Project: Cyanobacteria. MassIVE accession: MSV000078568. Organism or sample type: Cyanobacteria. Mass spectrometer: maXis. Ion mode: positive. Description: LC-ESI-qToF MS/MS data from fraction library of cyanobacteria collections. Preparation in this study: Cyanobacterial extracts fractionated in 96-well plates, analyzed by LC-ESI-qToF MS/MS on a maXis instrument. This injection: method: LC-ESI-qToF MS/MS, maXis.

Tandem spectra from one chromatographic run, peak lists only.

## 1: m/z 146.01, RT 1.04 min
98.00 20;
105.98 26;
107.00 36;
108.49 26;
114.99 100;
116.00 65;
123.99 44;
124.99 22;
134.92 44;
146.01 37

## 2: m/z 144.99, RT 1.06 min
97.99 35;
99.49 21;
105.98 39;
107.00 77;
107.47 15;
108.49 29;
114.99 100;
116.00 63;
123.99 58;
134.92 44

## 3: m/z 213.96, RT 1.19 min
97.99 19;
99.49 17;
107.00 16;
116.01 25;
137.00 100;
138.00 19;
146.01 70;
146.51 13;
147.00 14;
176.01 17

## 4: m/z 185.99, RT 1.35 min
105.98 12;
114.99 26;
123.99 33;
134.92 21;
137.48 23;
144.99 100;
145.49 10;
145.99 28;
146.48 10;
153.99 9

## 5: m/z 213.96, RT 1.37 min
97.99 15;
99.49 36;
107.00 16;
108.49 37;
116.00 48;
137.00 98;
146.01 100;
146.51 25;
147.01 28;
176.01 29

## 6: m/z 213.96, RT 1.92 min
90.48 16;
98.00 17;
99.49 29;
108.49 20;
116.00 39;
137.00 100;
138.00 24;
146.01 73;
146.51 13;
176.01 23

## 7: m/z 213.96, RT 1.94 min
90.48 27;
97.99 16;
107.00 20;
116.01 29;
117.01 17;
137.00 73;
138.00 20;
146.01 100;
147.00 17;
176.01 18

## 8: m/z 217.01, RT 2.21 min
90.48 18;
107.00 29;
108.49 25;
116.00 28;
137.00 52;
138.01 14;
146.01 100;
147.01 25;
176.01 25;
217.01 17

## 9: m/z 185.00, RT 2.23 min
114.99 37;
123.99 38;
137.48 36;
138.48 21;
144.99 100;
145.49 32;
145.99 42;
146.48 36;
149.94 19;
153.99 25

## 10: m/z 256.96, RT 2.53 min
134.96 48;
150.95 19;
152.97 17;
176.95 15;
178.95 100;
179.95 12;
180.95 11;
194.96 15;
196.96 37;
239.91 10

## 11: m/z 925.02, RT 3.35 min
452.94 7;
453.94 6;
541.77 7;
565.96 6;
678.95 7;
789.99 11;
791.02 6;
920.49 6;
922.01 100;
923.01 24

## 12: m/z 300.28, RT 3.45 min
140.14 10;
171.62 4;
223.94 8;
235.17 6;
261.18 4;
263.73 4;
283.11 4;
291.77 4;
300.28 100;
300.35 4

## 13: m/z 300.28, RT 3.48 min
135.08 3;
140.14 9;
162.97 5;
208.17 3;
234.10 3;
235.16 4;
257.24 4;
263.74 6;
300.28 100;
300.53 3

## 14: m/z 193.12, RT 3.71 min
101.50 8;
124.02 7;
127.56 7;
133.07 8;
152.95 9;
154.97 10;
168.96 12;
193.04 8;
193.12 100;
193.51 8

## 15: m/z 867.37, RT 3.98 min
249.15 3;
437.19 9;
453.17 100;
454.17 36;
455.17 17;
455.24 3;
602.23 3;
739.27 3;
809.71 3;
847.72 3

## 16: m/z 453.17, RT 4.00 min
107.97 3;
197.03 3;
227.12 3;
375.25 2;
401.95 3;
403.24 4;
452.77 3;
453.17 100

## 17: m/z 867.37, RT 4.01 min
206.05 3;
338.83 2;
437.19 6;
439.21 2;
453.17 100;
454.17 27;
455.17 15;
657.22 3;
687.68 2;
824.83 2

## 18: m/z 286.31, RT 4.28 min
109.10 8;
117.09 8;
147.11 7;
162.14 9;
181.23 8;
244.19 11;
245.27 7;
268.23 7;
286.25 10;
286.31 100

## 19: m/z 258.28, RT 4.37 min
101.01 4;
111.12 4;
141.99 4;
142.04 4;
159.11 4;
178.95 4;
196.96 4;
240.28 8;
256.30 70;
258.28 100

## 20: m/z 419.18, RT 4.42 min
119.06 9;
216.92 11;
222.03 9;
318.08 8;
401.20 8;
416.73 9;
417.28 8;
419.13 8;
419.18 100;
419.40 12

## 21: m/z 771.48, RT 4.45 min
226.95 9;
362.93 7;
371.14 8;
492.19 7;
498.90 9;
566.88 8;
689.24 7;
691.94 7;
769.51 14;
771.49 100

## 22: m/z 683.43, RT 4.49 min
305.91 3;
335.12 3;
381.17 3;
391.19 3;
566.88 3;
635.80 3;
650.66 3;
680.46 3;
681.50 3;
683.43 100

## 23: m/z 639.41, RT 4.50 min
184.10 7;
243.12 11;
283.08 6;
347.15 7;
371.16 6;
507.19 7;
511.48 7;
636.42 7;
639.41 100;
639.49 9

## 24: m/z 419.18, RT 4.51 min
95.05 7;
149.03 10;
216.92 5;
341.21 7;
350.17 8;
377.33 9;
417.27 9;
419.18 100;
419.25 26

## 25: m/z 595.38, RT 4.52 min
155.07 6;
200.10 7;
320.88 6;
371.17 7;
459.30 7;
469.23 8;
514.80 7;
525.24 7;
595.38 100;
595.46 7

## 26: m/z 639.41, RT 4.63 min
144.93 1;
158.97 1;
215.09 1;
287.16 1;
313.18 1;
331.17 1;
371.17 1;
553.29 3;
639.03 2;
639.41 100

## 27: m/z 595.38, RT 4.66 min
171.06 2;
243.12 2;
244.12 1;
270.32 1;
319.17 2;
320.17 2;
347.17 1;
469.24 1;
509.27 3;
595.38 100

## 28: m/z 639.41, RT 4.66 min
158.96 1;
164.12 1;
175.95 1;
199.09 2;
271.16 1;
346.83 1;
347.19 1;
430.78 1;
639.41 100;
639.53 2

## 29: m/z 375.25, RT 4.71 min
141.13 7;
174.02 9;
263.13 8;
299.14 8;
308.10 9;
312.96 10;
355.39 10;
375.20 7;
375.25 100

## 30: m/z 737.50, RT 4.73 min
60.11 8;
220.94 8;
226.97 10;
362.92 8;
381.31 8;
421.20 9;
564.47 8;
610.58 8;
638.28 9;
737.50 100

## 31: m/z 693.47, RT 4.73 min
116.05 8;
158.96 8;
192.15 8;
226.95 12;
371.17 8;
375.24 14;
418.88 14;
420.91 8;
452.81 8;
693.47 100

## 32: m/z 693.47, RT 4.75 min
180.17 5;
241.90 7;
293.14 5;
298.18 6;
375.25 7;
510.25 5;
554.84 6;
593.40 5;
693.47 100;
693.60 8

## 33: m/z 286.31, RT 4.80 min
155.31 2;
185.14 3;
195.26 3;
220.94 5;
247.07 2;
261.42 3;
268.30 3;
284.33 29;
286.31 100;
286.57 3

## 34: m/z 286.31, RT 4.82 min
119.31 4;
169.60 4;
216.38 5;
230.87 4;
235.40 4;
250.50 4;
268.30 9;
284.29 4;
284.33 30;
286.31 100

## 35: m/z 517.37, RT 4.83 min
133.10 5;
163.11 5;
207.01 6;
227.13 6;
365.87 5;
384.17 5;
443.27 5;
449.27 5;
515.54 8;
517.37 100

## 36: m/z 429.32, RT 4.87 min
114.61 8;
178.13 9;
199.12 9;
226.95 12;
244.08 8;
336.38 7;
349.19 8;
350.17 8;
426.22 8;
429.32 100

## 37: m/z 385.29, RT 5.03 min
189.14 10;
205.15 7;
331.34 8;
333.22 9;
362.95 7;
382.26 7;
383.16 8;
385.17 14;
385.29 100;
385.38 7

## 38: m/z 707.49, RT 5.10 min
226.95 10;
265.97 9;
297.24 9;
362.93 14;
431.86 9;
444.88 11;
590.93 10;
618.30 10;
707.36 10;
707.49 100

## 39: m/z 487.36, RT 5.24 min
234.18 7;
326.88 7;
335.17 8;
367.14 7;
406.20 9;
419.74 8;
447.00 8;
449.70 8;
485.11 12;
487.36 100

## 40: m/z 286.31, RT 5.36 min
173.14 5;
185.78 4;
220.94 4;
244.91 4;
276.15 5;
276.69 5;
284.29 13;
284.33 3;
286.31 100;
286.63 4

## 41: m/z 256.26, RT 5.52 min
54.22 3;
108.09 2;
109.10 3;
109.43 4;
158.15 2;
162.08 3;
195.15 3;
197.02 2;
245.59 2;
256.26 100

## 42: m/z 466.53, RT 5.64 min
239.16 8;
304.13 7;
353.26 16;
354.27 12;
372.79 7;
414.81 7;
427.28 7;
457.19 7;
466.53 100;
466.63 8

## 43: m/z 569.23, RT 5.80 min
158.97 6;
226.95 6;
235.13 7;
312.27 5;
362.93 15;
522.89 5;
550.26 6;
550.48 7;
553.87 7;
569.23 100

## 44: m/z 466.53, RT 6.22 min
144.07 6;
226.95 7;
232.62 6;
333.30 6;
381.87 5;
402.01 6;
430.27 6;
463.28 7;
466.31 7;
466.54 100

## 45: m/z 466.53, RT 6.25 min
135.05 4;
162.02 4;
187.09 4;
192.98 4;
226.95 4;
242.29 8;
243.29 4;
263.91 4;
340.05 4;
466.53 100

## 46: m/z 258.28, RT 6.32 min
91.06 7;
97.10 8;
111.08 7;
117.38 8;
121.96 8;
187.98 7;
207.18 8;
240.27 7;
258.19 7;
258.28 100

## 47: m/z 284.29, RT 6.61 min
52.55 2;
55.68 2;
102.09 3;
151.15 2;
199.15 2;
218.91 2;
219.11 2;
235.24 2;
238.65 2;
284.29 100

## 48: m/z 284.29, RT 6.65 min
126.95 6;
139.20 6;
155.18 7;
171.68 7;
181.16 6;
205.06 7;
217.97 6;
268.30 5;
284.29 100;
284.38 7

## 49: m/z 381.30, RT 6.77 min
123.12 5;
243.94 8;
245.95 4;
298.32 4;
331.22 4;
331.52 4;
334.85 5;
348.69 5;
379.18 5;
381.30 100

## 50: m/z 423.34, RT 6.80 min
142.40 6;
145.10 7;
288.92 13;
349.11 7;
353.27 7;
354.27 6;
370.30 7;
416.05 5;
421.23 12;
423.34 100

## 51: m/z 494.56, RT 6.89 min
158.96 10;
226.95 44;
242.28 7;
288.93 8;
362.92 11;
362.96 8;
382.31 8;
425.88 9;
492.55 23;
494.57 100

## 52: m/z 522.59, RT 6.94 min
184.89 10;
320.87 8;
396.21 5;
396.99 5;
472.88 6;
479.27 4;
520.34 5;
520.58 10;
522.54 5;
522.60 100

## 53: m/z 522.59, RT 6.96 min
184.89 11;
262.95 5;
270.31 7;
388.85 5;
393.70 5;
452.29 6;
518.83 5;
520.46 5;
520.58 5;
522.60 100

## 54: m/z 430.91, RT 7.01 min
158.96 18;
226.95 100;
228.96 6;
252.87 6;
253.18 6;
347.24 6;
362.93 15;
393.21 6;
431.18 9;
431.28 6

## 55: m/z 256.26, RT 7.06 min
98.96 9;
103.81 10;
125.10 8;
211.17 8;
231.11 8;
233.05 7;
234.90 8;
239.23 8;
241.04 9;
256.26 100

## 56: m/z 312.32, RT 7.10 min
137.13 5;
165.90 6;
191.68 6;
237.17 5;
238.27 7;
310.13 4;
310.31 4;
312.33 100

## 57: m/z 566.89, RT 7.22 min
158.97 45;
226.95 100;
292.96 13;
294.94 20;
303.03 9;
362.93 44;
363.93 9;
430.91 47;
431.91 12;
498.91 9

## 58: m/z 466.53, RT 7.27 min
138.08 4;
160.97 4;
175.96 5;
226.95 8;
362.93 6;
413.30 5;
430.95 4;
466.33 8;
466.54 100;
466.64 4

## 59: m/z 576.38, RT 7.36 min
158.96 19;
226.95 9;
238.94 7;
288.92 8;
439.25 7;
456.84 9;
573.40 16;
576.11 7;
576.32 8;
576.38 100

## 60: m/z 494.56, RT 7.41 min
226.95 11;
231.20 4;
270.32 4;
362.92 6;
382.30 4;
453.80 5;
455.31 4;
492.39 3;
492.55 6;
494.56 100

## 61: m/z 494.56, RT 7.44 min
135.05 3;
226.95 10;
280.96 2;
341.33 2;
362.93 3;
453.79 2;
491.39 2;
492.54 6;
494.26 2;
494.57 100

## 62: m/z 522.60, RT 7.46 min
184.89 8;
233.08 3;
270.32 6;
305.17 3;
306.16 3;
320.85 4;
370.23 3;
520.58 10;
522.28 4;
522.60 100

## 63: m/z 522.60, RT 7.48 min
184.89 5;
216.93 4;
270.31 6;
320.86 6;
385.24 4;
388.85 7;
519.83 4;
520.58 6;
522.60 100;
522.68 6

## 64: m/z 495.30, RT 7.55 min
158.96 4;
226.95 12;
243.29 1;
294.94 1;
362.93 3;
492.56 3;
493.55 4;
495.30 100;
495.38 2;
495.57 8

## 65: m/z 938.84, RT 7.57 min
158.96 12;
226.95 27;
288.36 7;
362.93 7;
466.53 100;
467.54 40;
468.54 13;
498.90 26;
702.90 8;
938.88 12

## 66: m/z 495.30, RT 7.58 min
158.96 1;
226.95 9;
270.31 1;
362.93 1;
381.29 1;
430.91 1;
492.55 1;
493.55 1;
495.30 100;
495.57 7

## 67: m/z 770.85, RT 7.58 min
158.96 30;
226.95 100;
362.93 15;
413.26 20;
414.27 11;
430.91 22;
498.90 32;
566.89 12;
634.87 11;
702.86 12

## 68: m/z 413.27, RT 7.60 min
162.95 10;
198.90 13;
301.14 14;
371.16 11;
410.47 47;
411.31 11;
411.35 15;
411.47 37;
413.27 100;
413.32 16

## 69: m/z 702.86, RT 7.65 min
158.96 39;
226.95 90;
277.18 11;
294.94 22;
362.92 31;
363.93 12;
430.92 100;
431.92 15;
498.90 26;
566.89 21

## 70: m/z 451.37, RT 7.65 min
178.98 8;
226.95 10;
256.27 8;
259.03 9;
259.06 9;
330.25 10;
382.31 8;
387.76 10;
413.25 9;
451.38 100

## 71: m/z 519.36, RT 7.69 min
243.94 26;
270.31 29;
362.93 23;
378.38 25;
451.38 100;
452.37 47;
486.29 24;
517.37 26;
519.37 36;
519.58 25

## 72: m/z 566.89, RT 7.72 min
158.96 38;
226.95 100;
227.96 8;
294.95 8;
314.18 9;
362.93 55;
430.91 31;
431.93 9;
432.16 9;
563.53 8

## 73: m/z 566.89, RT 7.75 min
158.97 37;
226.95 100;
282.28 13;
294.94 43;
362.93 89;
363.94 17;
430.91 76;
439.26 11;
566.63 13;
566.90 13

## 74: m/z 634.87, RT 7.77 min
158.96 39;
226.95 85;
362.93 69;
363.93 28;
430.92 100;
432.92 11;
498.90 19;
566.89 11;
566.96 9;
634.87 10

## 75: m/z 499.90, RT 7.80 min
90.98 10;
151.35 10;
158.96 33;
226.95 100;
294.94 13;
295.00 10;
320.87 11;
362.92 22;
388.85 12;
496.58 11

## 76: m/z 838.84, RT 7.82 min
216.93 6;
226.95 100;
358.95 6;
362.92 11;
430.91 14;
498.90 10;
566.89 20;
634.88 16;
702.87 26;
703.86 6

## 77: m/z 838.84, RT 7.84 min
226.95 100;
294.95 9;
362.92 33;
430.92 10;
446.89 10;
566.89 33;
583.25 16;
702.87 20;
703.87 11;
838.57 10

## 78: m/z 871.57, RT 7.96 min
226.95 21;
430.91 7;
533.25 43;
534.26 9;
566.89 11;
592.27 34;
593.27 75;
594.28 31;
595.28 8;
871.57 100

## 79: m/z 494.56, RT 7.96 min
90.98 5;
158.96 8;
226.95 19;
242.29 4;
352.95 5;
362.93 13;
430.91 7;
492.40 11;
492.55 25;
494.56 100

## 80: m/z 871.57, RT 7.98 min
158.96 6;
226.95 21;
362.93 8;
533.25 32;
534.26 17;
592.27 32;
593.27 74;
594.28 42;
595.28 10;
871.57 100

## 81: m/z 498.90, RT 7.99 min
158.96 33;
226.95 100;
294.94 15;
320.87 17;
362.93 11;
388.86 13;
430.91 16;
495.57 22;
496.57 17;
497.31 12

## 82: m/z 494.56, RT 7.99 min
90.98 5;
193.19 6;
226.95 33;
270.24 7;
362.93 7;
430.92 6;
459.28 5;
492.40 7;
492.55 7;
494.56 100

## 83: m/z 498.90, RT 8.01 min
158.96 27;
162.94 8;
226.95 100;
227.97 8;
295.94 8;
362.92 8;
430.92 8;
495.57 12;
496.31 7;
497.34 7

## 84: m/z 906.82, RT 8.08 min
158.97 22;
226.95 100;
294.94 19;
362.93 24;
430.91 16;
498.91 13;
634.87 32;
702.86 28;
770.87 16;
839.48 21

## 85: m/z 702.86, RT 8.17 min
158.96 28;
226.95 73;
227.96 5;
294.93 8;
362.93 34;
363.93 6;
430.92 100;
498.90 29;
566.89 15;
634.87 8

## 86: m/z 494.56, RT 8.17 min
158.96 17;
226.95 29;
271.32 7;
326.67 6;
362.93 13;
381.30 10;
450.04 6;
491.24 8;
494.56 100;
494.66 6

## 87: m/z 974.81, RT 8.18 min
158.96 21;
226.95 100;
362.92 30;
430.91 47;
634.88 18;
702.86 20;
703.88 25;
770.85 30;
838.84 30;
840.51 15

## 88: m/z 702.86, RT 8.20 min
158.96 31;
163.35 6;
226.95 87;
343.08 6;
362.93 35;
430.91 100;
431.92 11;
498.90 25;
566.89 26;
634.89 8

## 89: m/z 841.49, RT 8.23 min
226.95 79;
362.93 35;
430.91 14;
566.89 30;
583.25 26;
584.25 15;
702.87 27;
770.85 17;
839.49 100;
841.50 19

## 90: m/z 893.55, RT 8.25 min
226.95 21;
362.92 12;
436.17 14;
539.24 100;
540.25 59;
542.27 12;
760.80 13;
811.28 13;
828.93 12;
893.57 74

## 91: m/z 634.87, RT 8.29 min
151.05 6;
158.96 25;
162.94 6;
185.12 7;
226.95 98;
292.97 6;
362.92 100;
430.91 82;
431.91 14;
498.90 18

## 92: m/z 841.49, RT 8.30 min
226.95 65;
294.94 15;
430.91 23;
498.90 13;
566.89 22;
583.25 20;
584.25 16;
702.86 13;
839.49 100;
841.50 25

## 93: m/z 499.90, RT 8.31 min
158.96 27;
226.95 100;
252.88 7;
320.87 8;
362.92 26;
430.91 8;
496.34 7;
497.31 7;
497.57 10;
497.82 12

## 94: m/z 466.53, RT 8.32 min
102.69 3;
121.23 3;
158.96 5;
226.95 14;
294.94 3;
397.04 3;
430.91 4;
466.27 3;
466.53 100;
466.83 3

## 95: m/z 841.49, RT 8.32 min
226.95 91;
270.99 28;
430.91 24;
566.89 55;
583.25 55;
584.25 24;
634.87 24;
702.86 41;
839.49 100;
841.49 24

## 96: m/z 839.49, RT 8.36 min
158.96 11;
226.95 86;
270.99 11;
362.93 21;
430.92 25;
566.89 34;
583.25 39;
702.87 19;
704.86 10;
839.49 100

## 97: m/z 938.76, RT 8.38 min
226.95 100;
295.02 12;
362.92 32;
430.92 12;
498.91 13;
523.60 15;
634.88 24;
635.88 18;
702.86 18;
770.87 21

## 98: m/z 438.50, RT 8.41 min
158.96 4;
199.46 4;
214.25 8;
371.17 3;
377.22 3;
397.03 4;
438.28 3;
438.44 4;
438.50 100;
438.79 3

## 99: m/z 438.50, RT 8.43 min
158.96 2;
214.25 3;
226.96 2;
301.17 2;
345.48 2;
354.41 2;
369.19 2;
438.22 2;
438.50 100;
438.64 2

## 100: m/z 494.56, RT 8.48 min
158.96 5;
226.95 21;
275.79 5;
302.87 5;
312.84 5;
362.92 7;
492.30 4;
492.55 6;
494.30 5;
494.57 100
